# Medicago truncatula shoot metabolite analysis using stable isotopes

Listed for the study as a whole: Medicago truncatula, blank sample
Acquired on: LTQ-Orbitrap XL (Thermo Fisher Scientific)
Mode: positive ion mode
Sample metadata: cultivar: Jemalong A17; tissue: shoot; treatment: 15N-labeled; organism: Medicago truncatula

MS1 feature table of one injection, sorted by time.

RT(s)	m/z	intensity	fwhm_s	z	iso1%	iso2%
306	110.009	2.5e5	7	1	5	19
306	135.117	2.4e5	7	-	-	-
306	113.133	1.9e5	18	1	9	-
306	102.034	1.5e5	15	-	-	-
308	151.035	4.7e5	15	1	6	16
308	167.013	2.8e5	16	1	6	-
308	186.957	1.4e5	16	-	-	-
310	117.044	4.4e5	15	1	5	-
310	131.084	4.1e5	7	1	6	16
310	103.050	2.2e5	17	-	-	-
310	158.003	1.9e5	16	1	5	-
310	116.047	1.7e5	18	-	-	-
310	346.147	1.6e5	12	1	11	25
310	119.107	1.5e5	15	1	9	10
310	132.004	1.3e5	16	-	-	-
311	148.110	6.2e5	10	1	8	27
311	125.986	4.0e5	14	1	4	-
311	117.044	3.9e5	9	1	6	-
311	163.133	3.7e5	15	1	8	-
311	391.285	3.6e5	18	1	25	3
311	134.094	2.7e5	10	1	5	20
311	130.086	2.5e5	12	1	7	10
311	133.097	2.2e5	10	1	6	8
311	117.068	1.7e5	10	1	6	58
311	117.081	1.5e5	10	-	-	-
313	134.120	5.8e5	8	1	4	-
313	132.126	3.7e5	8	-	-	-
313	171.149	1.7e5	18	1	11	-
313	208.191	1.2e5	13	1	17	-
315	131.084	3.9e5	8	1	6	16
315	195.088	2.9e5	18	-	-	-
315	179.071	1.3e5	19	-	-	-
316	114.103	4.1e5	8	-	-	-
316	185.115	1.6e5	12	-	-	-
318	125.034	1.4e5	12	-	-	-
319	131.126	1.5e5	13	-	-	-
319	310.913	1.3e5	13	-	-	-
321	242.926	4.4e5	18	-	-	-
321	394.875	2.2e5	18	-	-	-
321	630.786	1.6e5	15	-	-	-
